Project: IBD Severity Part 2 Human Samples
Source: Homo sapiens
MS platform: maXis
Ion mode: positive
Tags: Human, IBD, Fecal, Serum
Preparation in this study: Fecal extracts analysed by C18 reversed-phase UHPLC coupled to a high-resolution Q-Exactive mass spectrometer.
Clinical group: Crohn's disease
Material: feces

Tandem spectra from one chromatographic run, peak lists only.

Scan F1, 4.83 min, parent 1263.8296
           Ion m/z relative abundance
=====================================
          855.5291                999
          856.5345                539
          857.5362                172
          858.5427                 45
          861.5515                 44

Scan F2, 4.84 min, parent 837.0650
           Ion m/z relative abundance
=====================================
          373.2715                 44
          431.2762                999
          432.2816                202
          449.2878                146
          450.2903                 25

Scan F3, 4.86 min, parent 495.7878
           Ion m/z relative abundance
=====================================
          337.2499                320
          355.2615                674
          440.3172                833
          441.3160                339
          447.2426                579
          458.3289                342
          465.2535                819
          483.2637                999
          484.2641                260
          490.2955                306

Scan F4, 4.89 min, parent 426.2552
           Ion m/z relative abundance
=====================================
          245.1532                109
          271.1681                147
          335.2361                373
          336.2395                111
          353.2470                999
          354.2502                260
          371.2574                553
          372.2604                131
          408.2402                115
          426.2534                103

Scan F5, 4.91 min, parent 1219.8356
           Ion m/z relative abundance
=====================================
          353.2476                188
          371.2569                 86
          389.2681                501
          390.2722                136
          407.2791                730
          408.2827                213
          795.5402                 86
          813.5519                999
          814.5553                494
          815.5587                154

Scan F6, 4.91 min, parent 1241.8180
           Ion m/z relative abundance
=====================================
          429.2614                416
          430.2639                110
          447.2726                 42
          629.3874                 67
          629.8913                 53
          833.0269                 32
          833.5207                 31
          835.5340                999
          836.5376                506
          837.5396                145

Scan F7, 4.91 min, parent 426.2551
           Ion m/z relative abundance
=====================================
          271.1686                114
          335.2371                309
          336.2385                 98
          353.2469                999
          354.2512                259
          371.2566                420
          389.2707                125
          399.2354                111
          408.2390                100
          417.2469                110

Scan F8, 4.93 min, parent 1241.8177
           Ion m/z relative abundance
=====================================
          429.2618                634
          430.2639                134
          431.2654                 37
          447.2675                 31
          629.3912                 43
          629.8901                 45
          833.5214                 34
          835.5340                999
          836.5377                471
          837.5403                153

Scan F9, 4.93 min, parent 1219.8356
           Ion m/z relative abundance
=====================================
          353.2454                 92
          371.2590                 87
          389.2690                319
          390.2702                125
          407.2789                999
          408.2808                273
          795.5494                 67
          813.5502                757
          814.5550                365
          815.5527                140

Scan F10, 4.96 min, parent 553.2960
           Ion m/z relative abundance
=====================================
           85.0251                 54
          187.1466                 47
          331.1989                 79
          377.2465                 45
          457.3270                 52
          493.1938                132
          511.2003                 95
          512.2059                 55
          529.2101                122
          553.2955                999

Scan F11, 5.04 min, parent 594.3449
           Ion m/z relative abundance
=====================================
          130.9986                 22
          166.0877                 24
          307.0652                 26
          343.1693                 51
          413.2669                125
          414.2661                 24
          578.2739                 37
          579.2731                 27
          591.3712                 24
          594.3396                999

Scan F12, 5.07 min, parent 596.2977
           Ion m/z relative abundance
=====================================
          133.0837                 49
          307.0623                 61
          395.2713                 59
          413.2715                 64
          576.3260                 66
          578.2827                169
          579.2846                 61
          594.2771                 57
          594.3397                423
          596.2919                999

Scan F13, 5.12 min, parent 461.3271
           Ion m/z relative abundance
=====================================
          155.0849                 56
          161.1305                 51
          173.1341                 56
          185.1312                 56
          199.1488                 83
          321.1365                 51
          409.2686                116
          461.3230                999

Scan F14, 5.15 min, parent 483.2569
           Ion m/z relative abundance
=====================================
           85.0272                 31
          103.0376                 51
          162.1114                999
          163.1173                138
          165.1240                 32
          190.0161                 33
          255.2072                 32
          322.1514                 53
          424.1724                 60
          429.3152                 37

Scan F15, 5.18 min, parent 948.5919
           Ion m/z relative abundance
=====================================
          335.2371                 51
          353.2465                 51
          488.2797                 61
          506.2917                173
          507.2928                 44
          524.3012                592
          525.3042                164
          542.3118                999
          543.3151                364
          544.3188                 63

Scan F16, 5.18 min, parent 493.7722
           Ion m/z relative abundance
=====================================
          335.2372                146
          353.2477                287
          355.2629                205
          445.2265                999
          446.2285                209
          451.2419                164
          463.2360                983
          464.2376                352
          465.2510                184
          484.7663                132

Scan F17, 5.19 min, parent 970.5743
           Ion m/z relative abundance
=====================================
          429.2635                 21
          524.3008                 24
          542.3116                106
          543.3162                 42
          561.2811                 28
          561.7846                 24
          564.2931                999
          565.2968                285
          566.3022                 55

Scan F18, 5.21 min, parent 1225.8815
           Ion m/z relative abundance
=====================================
          355.2634                 78
          373.2738                335
          374.2774                 88
          391.2842                 49
          781.5615                 26
          799.5725                119
          800.5768                 59
          817.5837                999
          818.5867                611
          819.5898                167

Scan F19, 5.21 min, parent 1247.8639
           Ion m/z relative abundance
=====================================
          431.2769                201
          432.2801                 48
          632.4121                 51
          632.9149                 42
          817.5832                 83
          818.5866                 92
          839.5654                999
          840.5687                525
          841.5717                142
          855.5308                 53

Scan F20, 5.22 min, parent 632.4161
           Ion m/z relative abundance
=====================================
          355.2629                999
          356.2662                296
          373.2734                445
          374.2763                121
          419.2632                 55
          428.2682                 79
          437.2720                 73
          447.2415                 56
          465.2519                116
          632.4105                 47

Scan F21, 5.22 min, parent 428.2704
           Ion m/z relative abundance
=====================================
          213.1641                 24
          245.1525                 37
          319.2421                 27
          337.2522                 41
          355.2631                999
          356.2668                268
          357.2695                 34
          373.2734                 85
          374.2772                 23
          411.2226                 32

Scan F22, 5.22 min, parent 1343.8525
           Ion m/z relative abundance
=====================================
          431.2789                 25
          839.5660                999
          840.5695                501
          841.5729                145
          842.5756                 27

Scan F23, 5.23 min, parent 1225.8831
           Ion m/z relative abundance
=====================================
          355.2634                 95
          373.2741                390
          374.2776                 99
          391.2851                 56
          781.5627                 30
          799.5742                137
          800.5774                 68
          817.5849                999
          818.5878                628
          819.5908                162

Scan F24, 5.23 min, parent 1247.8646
           Ion m/z relative abundance
=====================================
          426.3223                 47
          431.2773                248
          432.2812                 64
          632.4131                 56
          817.5838                 84
          818.5864                 98
          839.5661                999
          840.5692                538
          841.5725                142
          855.5309                 58

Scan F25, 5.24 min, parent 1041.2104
           Ion m/z relative abundance
=====================================
          632.4131                999
          632.9138                785
          633.4158                295
          817.5842                470
          818.5872                227
          836.5577                483
          837.0590                489
          837.5604                271
          855.5299                465
          856.5335                250

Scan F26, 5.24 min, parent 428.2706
           Ion m/z relative abundance
=====================================
          147.1161                 23
          213.1627                 31
          245.1530                 53
          319.2421                 23
          337.2521                 42
          355.2625                999
          356.2660                267
          357.2697                 32
          373.2736                 91
          411.2195                 28

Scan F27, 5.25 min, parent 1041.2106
           Ion m/z relative abundance
=====================================
          632.4133                999
          632.9134                867
          633.4137                369
          817.5836                495
          818.5855                254
          836.5544                498
          837.0565                502
          837.5614                293
          855.5320                473
          856.5341                238

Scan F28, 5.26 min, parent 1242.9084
           Ion m/z relative abundance
=====================================
          373.2743                 80
          426.3216                229
          431.2767                257
          632.4116                 78
          817.5846                397
          818.5873                228
          834.6100                176
          835.6129                 89
          839.5652                999
          840.5693                325

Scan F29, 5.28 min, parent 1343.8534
           Ion m/z relative abundance
=====================================
          431.2747                 41
          432.2753                 22
          839.5641                999
          840.5713                514
          841.5737                142
          842.5715                 44

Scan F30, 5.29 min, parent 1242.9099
           Ion m/z relative abundance
=====================================
          426.3218                272
          431.2740                312
          432.2678                122
          817.5892                219
          818.5909                211
          834.6129                176
          839.5662                999
          840.5704                239
          855.5336                234
          856.5308                116

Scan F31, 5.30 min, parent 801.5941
           Ion m/z relative abundance
=====================================
          337.2515                 44
          355.2629                999
          356.2666                287
          357.2749                 42
          358.2781                 20
          373.2716                538
          374.2760                123
          375.2810                 26
          391.2855                 29

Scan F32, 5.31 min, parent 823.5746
           Ion m/z relative abundance
=====================================
          355.2619                 80
          356.2677                103
          357.2807                 94
          431.2766                999
          432.2800                378
          433.2823                 58
          447.2479                 85
          449.2469                 81
          465.2628                 78
          805.5204                 58

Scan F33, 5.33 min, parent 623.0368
           Ion m/z relative abundance
=====================================
          331.9516                 64
          393.9696                 92
          413.9773                 95
          455.9873                125
          475.9943                128
          477.9890                236
          540.0072                853
          541.0086                 77
          558.0201                242
          623.0328                999

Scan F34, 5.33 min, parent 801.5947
           Ion m/z relative abundance
=====================================
           68.9377                 43
          265.1580                 33
          337.2529                 70
          355.2619                999
          356.2707                196
          357.2834                 58
          373.2739                583
          374.2793                167
          375.2740                 67
          391.2776                 49

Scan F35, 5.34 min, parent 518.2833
           Ion m/z relative abundance
=====================================
          395.2284                347
          396.2247                 99
          413.2346                722
          414.2454                209
          431.2459                999
          432.2493                298
          449.2582                948
          450.2620                389
          451.2694                116
          467.2675                274

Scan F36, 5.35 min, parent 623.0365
           Ion m/z relative abundance
=====================================
          351.9603                 88
          393.9697                139
          413.9776                117
          455.9894                154
          475.9950                149
          477.9891                387
          540.0051                859
          541.0100                 95
          558.0153                251
          623.0317                999

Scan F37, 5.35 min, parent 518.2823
           Ion m/z relative abundance
=====================================
          395.2255                302
          413.2361                408
          414.2438                150
          431.2469                892
          432.2519                192
          449.2574                722
          450.2598                183
          467.2681                999
          468.2704                284
          469.2727                 55

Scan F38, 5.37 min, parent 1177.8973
           Ion m/z relative abundance
=====================================
          339.2697                 36
          357.2782                999
          358.2817                247
          359.2859                 30
          375.2892                316
          376.2931                 83
          749.5732                 50
          750.5730                 26
          767.5817                 32

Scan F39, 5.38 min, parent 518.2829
           Ion m/z relative abundance
=====================================
          395.2247                258
          413.2360                442
          414.2377                121
          431.2474                834
          432.2509                275
          449.2562                641
          450.2601                196
          467.2678                999
          468.2724                277
          485.2783                 65

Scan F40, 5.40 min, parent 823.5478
           Ion m/z relative abundance
=====================================
          357.2776                300
          413.2336                113
          431.2520                470
          432.2544                143
          449.2563                533
          467.2668                999
          468.2715                193
          787.5171                 90
          805.5239                109
          823.5438                861

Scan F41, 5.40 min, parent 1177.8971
           Ion m/z relative abundance
=====================================
          357.2786                999
          358.2819                320
          359.2831                 26
          375.2885                366
          376.2920                 75
          749.5742                 51
          750.5786                 28
          767.5770                 35
          768.5869                 22

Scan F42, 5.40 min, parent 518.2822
           Ion m/z relative abundance
=====================================
          395.2230                267
          396.2300                 83
          413.2371                494
          414.2387                150
          431.2462                999
          432.2498                282
          449.2583                833
          450.2612                276
          467.2675                997
          468.2716                267

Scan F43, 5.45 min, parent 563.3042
           Ion m/z relative abundance
=====================================
          319.2413                 67
          337.2525                277
          338.2556                 75
          490.2955                999
          491.2980                326
          492.3018                 71
          508.3058                209
          526.3162                 83
          548.2981                 69
          563.2997                 68

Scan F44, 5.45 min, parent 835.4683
           Ion m/z relative abundance
=====================================
          490.2955                966
          491.2978                342
          508.3060                797
          509.3091                336
          526.3171                829
          527.3196                273
          544.3262                999
          545.3306                332
          546.3328                112
          563.3034                 89

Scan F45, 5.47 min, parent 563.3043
           Ion m/z relative abundance
=====================================
          319.2433                 63
          337.2525                277
          338.2560                 71
          490.2948                999
          491.2982                311
          508.3058                235
          509.3069                 74
          526.3192                 89
          548.2986                 63
          563.2985                 94

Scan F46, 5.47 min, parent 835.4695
           Ion m/z relative abundance
=====================================
          337.2558                 93
          490.2959                999
          491.2978                446
          508.3061                867
          509.3080                312
          526.3148                874
          527.3182                284
          544.3267                806
          545.3294                350
          566.3086                144

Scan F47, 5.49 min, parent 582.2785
           Ion m/z relative abundance
=====================================
          142.9379                 14
          343.1271                 15
          355.2623                 46
          490.2979                 20
          515.7687                 13
          535.2750                 13
          579.2983                 13
          579.3569                 15
          580.2921                 23
          582.2741                999

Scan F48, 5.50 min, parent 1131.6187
           Ion m/z relative abundance
=====================================
          567.3082                 74
          577.3648                101
          582.2718                 82
          588.2884                999
          589.2962                201
          590.3138                125
         1111.6086                 93
         1127.6317                 76
         1128.6158                 88
         1131.6145                272

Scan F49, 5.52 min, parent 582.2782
           Ion m/z relative abundance
=====================================
          142.9351                 68
          294.2378                 66
          344.1213                 66
          523.2458                 56
          532.3156                 51
          554.2256                 46
          562.3510                 48
          579.3336                 54
          580.2979                 61
          582.2761                999

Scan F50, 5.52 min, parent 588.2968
           Ion m/z relative abundance
=====================================
          133.1020                 56
          308.1247                999
          343.1628                 92
          451.7111                 56
          471.1495                 50
          552.2733                 99
          558.0146                 51
          568.3138                 58
          586.3129                 55
          588.2924                440

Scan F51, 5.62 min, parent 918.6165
           Ion m/z relative abundance
=====================================
          339.2648                 44
          492.3102                999
          493.3131                318
          494.3108                 54
          510.3211                508
          511.3233                147
          512.3275                 45
          528.3318                348
          529.3347                166
          530.3431                162

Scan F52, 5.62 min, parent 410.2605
           Ion m/z relative abundance
=====================================
          145.1006                 56
          187.1467                 59
          261.1825                 69
          319.2369                 64
          337.2511                472
          338.2532                 79
          355.2614                999
          356.2666                212
          357.2751                277
          373.2734                274

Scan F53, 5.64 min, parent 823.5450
           Ion m/z relative abundance
=====================================
          429.2285                241
          431.2525                125
          431.2784                141
          447.2414                967
          448.2433                257
          465.2514                345
          467.2680                249
          805.5406                101
          821.5235                550
          823.5405                999

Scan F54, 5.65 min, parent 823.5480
           Ion m/z relative abundance
=====================================
          429.2288                395
          431.2536                123
          447.2407                959
          448.2445                368
          449.2531                187
          465.2515                578
          467.2664                496
          805.5286                190
          821.5306                473
          823.5388                999

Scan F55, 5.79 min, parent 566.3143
           Ion m/z relative abundance
=====================================
          191.1471                124
          337.2533                268
          355.2653                175
          490.2947                490
          508.3063                999
          509.3061                455
          548.2994                357
          549.3026                144
          552.2676                186
          566.3098                385

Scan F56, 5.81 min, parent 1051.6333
           Ion m/z relative abundance
=====================================
          492.3090                170
          493.3093                 98
          508.3079                528
          509.3074                220
          510.3199                107
          526.3151                999
          527.3195                497
          528.3316                318
          529.3295                 61
         1051.6256                 97

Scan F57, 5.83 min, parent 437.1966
           Ion m/z relative abundance
=====================================
          158.0934                 52
          175.1183                103
          353.1974                 60
          437.1943                999

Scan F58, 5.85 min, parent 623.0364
           Ion m/z relative abundance
=====================================
          393.9691                 99
          413.9744                 74
          415.9723                121
          455.9872                128
          475.9944                147
          477.9904                259
          540.0061                811
          541.0116                 86
          558.0157                200
          623.0310                999

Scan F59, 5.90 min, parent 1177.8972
           Ion m/z relative abundance
=====================================
          357.2789                999
          358.2818                253
          359.2845                 30
          375.2891                372
          376.2923                 97
          393.2997                 96
          749.5717                 47
          785.5935                289
          786.5966                156
          787.6008                 46

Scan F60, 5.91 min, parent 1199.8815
           Ion m/z relative abundance
=====================================
          357.2784                 97
          415.2818                999
          416.2852                256
          433.2921                215
          434.2953                 53
          611.4274                106
          611.9288                 80
          807.5747                405
          808.5784                197
          809.5804                 60

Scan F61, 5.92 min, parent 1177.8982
           Ion m/z relative abundance
=====================================
          357.2790                999
          358.2823                256
          359.2852                 32
          375.2895                379
          376.2924                 92
          393.3001                 90
          749.5728                 50
          785.5933                294
          786.5972                151
          787.6015                 42

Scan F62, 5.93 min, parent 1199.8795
           Ion m/z relative abundance
=====================================
          415.2820                347
          416.2858                 94
          433.2919                 79
          611.4295                114
          611.9305                101
          804.5681                 94
          805.0703                101
          807.5754                999
          808.5796                530
          809.5833                147

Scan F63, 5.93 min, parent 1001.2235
           Ion m/z relative abundance
=====================================
          357.2793                999
          358.2811                245
          415.2827                249
          611.4279                642
          611.9299                488
          795.5607                291
          796.0651                272
          804.5663                421
          805.0678                406
          805.5598                255

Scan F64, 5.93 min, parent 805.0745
           Ion m/z relative abundance
=====================================
          357.2784                576
          358.2809                150
          375.2892                 37
          415.2819                999
          416.2852                219
          417.2886                 26
          433.2925                250
          434.2939                 47
          787.5206                 55
          788.5266                 26

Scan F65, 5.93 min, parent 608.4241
           Ion m/z relative abundance
=====================================
          275.2005                 22
          357.2787                999
          358.2822                278
          359.2863                 46
          415.2821                 60
          431.2467                 92
          432.2504                 31
          449.2576                308
          450.2590                 87
          467.2661                 68

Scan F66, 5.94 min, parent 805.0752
           Ion m/z relative abundance
=====================================
          357.2782                488
          358.2817                146
          375.2898                 33
          415.2819                999
          416.2862                233
          417.2882                 22
          433.2922                232
          434.2947                 56
          787.5199                 46
          788.5233                 23

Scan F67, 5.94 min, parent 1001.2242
           Ion m/z relative abundance
=====================================
          357.2789                999
          358.2823                306
          415.2813                310
          611.4282                586
          611.9285                350
          787.0602                192
          795.5635                256
          804.5696                270
          805.0714                249
          805.5296                198

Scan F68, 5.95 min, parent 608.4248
           Ion m/z relative abundance
=====================================
          275.1986                 32
          339.2684                 23
          357.2787                999
          358.2819                290
          359.2834                 28
          415.2811                 57
          431.2492                142
          449.2569                305
          450.2594                102
          467.2664                 76

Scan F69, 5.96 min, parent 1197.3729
           Ion m/z relative abundance
=====================================
          415.2819                381
          416.2859                 67
          433.2919                 84
          611.4296                 75
          611.9293                 55
          804.5687                 48
          805.0693                 43
          807.5763                999
          808.5782                454
          809.5813                 89

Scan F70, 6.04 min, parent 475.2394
           Ion m/z relative abundance
=====================================
          411.2155                 68
          413.2379                 86
          429.2313                335
          430.2323                177
          431.2453                174
          432.2534                 48
          447.2427                999
          448.2453                308
          449.2553                243
          473.3276                193

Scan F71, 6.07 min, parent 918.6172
           Ion m/z relative abundance
=====================================
          339.2663                 36
          492.3103                999
          493.3139                415
          494.3184                 59
          510.3207                608
          511.3256                190
          512.3257                 27
          528.3314                 40
          529.3328                 22

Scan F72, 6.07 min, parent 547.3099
           Ion m/z relative abundance
=====================================
          201.1616                 38
          339.2681                106
          492.3109                999
          493.3144                356
          494.3157                 48
          510.3202                134
          511.3255                 56
          520.2896                 95
          520.7889                 52
          532.3062                116

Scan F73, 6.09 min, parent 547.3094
           Ion m/z relative abundance
=====================================
          201.1633                 54
          236.0908                 49
          339.2686                107
          492.3107                999
          493.3139                373
          494.3177                 61
          510.3237                149
          520.2912                 82
          520.7900                 61
          532.3036                152

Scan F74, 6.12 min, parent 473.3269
           Ion m/z relative abundance
=====================================
           93.0682                 58
          197.0844                 27
          306.2786                493
          347.2693                 36
          415.1358                 27
          431.2506                 34
          447.2404                 56
          449.2522                 58
          471.3126                119
          473.3250                999

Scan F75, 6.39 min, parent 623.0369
           Ion m/z relative abundance
=====================================
          331.9558                 76
          393.9703                178
          413.9702                 79
          415.9718                105
          455.9863                156
          475.9937                173
          477.9889                351
          540.0062                884
          558.0157                286
          623.0332                999

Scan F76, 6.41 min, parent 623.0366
           Ion m/z relative abundance
=====================================
          331.9533                 89
          393.9714                134
          413.9771                103
          415.9698                 88
          455.9878                139
          475.9946                190
          477.9885                267
          540.0053                922
          558.0175                276
          623.0317                999

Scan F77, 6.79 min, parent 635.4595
           Ion m/z relative abundance
=====================================
           89.0611                 61
          319.1905                107
          337.2052                648
          338.2046                 99
          339.1532                 49
          355.2143                999
          356.2193                164
          373.2268                162
          507.9359                 46
          635.4600                 97

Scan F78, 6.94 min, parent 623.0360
           Ion m/z relative abundance
=====================================
          331.9531                150
          393.9688                202
          415.9717                158
          455.9871                164
          475.9911                219
          477.9883                368
          540.0066                897
          541.0082                119
          558.0155                289
          623.0320                999

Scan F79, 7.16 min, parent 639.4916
           Ion m/z relative abundance
=====================================
          321.2099                132
          322.2131                 22
          339.2196                671
          340.2229                171
          357.2307                999
          358.2340                232
          359.2329                 47
          375.2412                513
          376.2441                 99
          639.4893                253

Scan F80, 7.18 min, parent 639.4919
           Ion m/z relative abundance
=====================================
          321.2108                115
          339.2197                789
          340.2238                152
          345.2349                 30
          346.2698                 34
          357.2302                999
          358.2330                145
          375.2401                480
          376.2437                130
          639.4860                256

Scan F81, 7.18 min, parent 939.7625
           Ion m/z relative abundance
=====================================
          323.2565                 26
          345.2385                 75
          357.2303                 58
          375.2340                 31
          639.4861                999
          640.4910                397
          641.4904                108
          643.4747                 26

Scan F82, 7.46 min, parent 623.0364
           Ion m/z relative abundance
=====================================
          393.9692                154
          413.9765                111
          415.9726                101
          455.9865                153
          475.9957                162
          477.9909                282
          540.0056                781
          541.0101                109
          558.0159                229
          623.0306                999

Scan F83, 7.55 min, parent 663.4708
           Ion m/z relative abundance
=====================================
          663.4658                999

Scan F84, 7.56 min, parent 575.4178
           Ion m/z relative abundance
=====================================
          215.1766                 29
          283.0586                 27
          385.1644                 22
          575.4124                999

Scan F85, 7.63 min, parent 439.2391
           Ion m/z relative abundance
=====================================
          146.0591                 70
          188.0687                 94
          203.1791                 50
          319.1929                637
          320.2011                142
          321.2003                 57
          337.2032                999
          338.2105                122
          355.2128                147
          364.2427                 68

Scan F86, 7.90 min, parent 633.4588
           Ion m/z relative abundance
=====================================
          455.3495                310
          541.3440                 55
          630.4362                 57
          631.3793                141
          633.4564                999

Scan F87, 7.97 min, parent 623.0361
           Ion m/z relative abundance
=====================================
          393.9679                154
          413.9745                119
          415.9713                 98
          455.9857                157
          475.9936                175
          477.9905                246
          540.0058                729
          541.0095                107
          558.0169                267
          623.0323                999

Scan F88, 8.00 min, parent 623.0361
           Ion m/z relative abundance
=====================================
          393.9715                202
          413.9751                 85
          415.9703                 52
          455.9878                172
          475.9922                228
          477.9874                380
          540.0061                860
          541.0129                118
          558.0164                258
          623.0307                999

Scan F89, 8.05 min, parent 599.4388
           Ion m/z relative abundance
=====================================
          319.1916                382
          320.1905                 61
          325.2112                104
          337.2039                999
          338.2052                134
          355.2090                 73
          472.2711                 34

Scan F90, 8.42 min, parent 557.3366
           Ion m/z relative abundance
=====================================
          223.0585                455
          301.2109                544
          355.0727                993
          356.0744                528
          357.0701                853
          371.0969                999
          373.0993                550
          438.2973                471
          555.3177                550
          555.4018                589

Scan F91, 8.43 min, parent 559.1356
           Ion m/z relative abundance
=====================================
          223.0636                 26
          287.0098                 36
          288.0099                 28
          300.0593                 24
          301.0565                 24
          355.0675                 27
          357.0718                 34
          358.0624                 40
          557.3829                 24
          559.1302                999

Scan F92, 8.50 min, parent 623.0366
           Ion m/z relative abundance
=====================================
          331.9525                114
          393.9692                156
          413.9767                114
          455.9866                125
          475.9937                199
          477.9896                374
          540.0048                877
          541.0076                128
          558.0173                331
          623.0302                999

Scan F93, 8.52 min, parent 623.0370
           Ion m/z relative abundance
=====================================
          393.9698                213
          415.9756                 99
          455.9880                157
          457.9828                 59
          475.9957                147
          477.9880                237
          540.0066                930
          541.0121                 76
          558.0148                235
          623.0321                999

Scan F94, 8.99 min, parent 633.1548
           Ion m/z relative abundance
=====================================
          223.0630                 53
          225.0621                 31
          283.0465                 28
          287.0097                 24
          355.0667                 76
          356.0674                 39
          357.0638                 68
          358.0684                 36
          631.4418                 51
          633.1507                999

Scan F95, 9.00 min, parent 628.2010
           Ion m/z relative abundance
=====================================
          223.0635                381
          281.0504                123
          285.0175                293
          286.0048                118
          299.0611                350
          355.0713                999
          356.0702                460
          357.0744                217
          359.0294                248
          371.0989                294

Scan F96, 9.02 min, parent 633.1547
           Ion m/z relative abundance
=====================================
           73.0459                 20
          223.0648                 19
          287.0110                 19
          299.0629                 25
          300.0620                 23
          355.0685                 19
          356.0724                 20
          357.0644                 53
          358.0634                 22
          633.1507                999

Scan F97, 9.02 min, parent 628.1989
           Ion m/z relative abundance
=====================================
          223.0624                525
          224.0614                191
          285.0080                415
          299.0627                446
          341.0188                131
          355.0699                999
          356.0700                282
          357.0709                193
          359.0294                159
          371.0994                244

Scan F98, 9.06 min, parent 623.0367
           Ion m/z relative abundance
=====================================
          393.9674                190
          413.9728                117
          415.9703                161
          455.9842                141
          475.9941                169
          477.9872                372
          540.0057                930
          541.0040                109
          558.0162                248
          623.0325                999

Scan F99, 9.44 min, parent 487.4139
           Ion m/z relative abundance
=====================================
           80.9478                221
           90.9762                135
          184.8881                372
          242.8459                202
          255.2321                121
          284.8105                106
          484.4790                 99
          485.1100                103
          485.3595                206
          487.4134                999

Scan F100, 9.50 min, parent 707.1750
           Ion m/z relative abundance
=====================================
          284.8127                 45
          341.0173                 30
          355.0640                 29
          357.0646                 56
          358.0813                 31
          371.1015                 24
          373.1039                 28
          703.5479                 26
          704.5345                 26
          707.1679                999
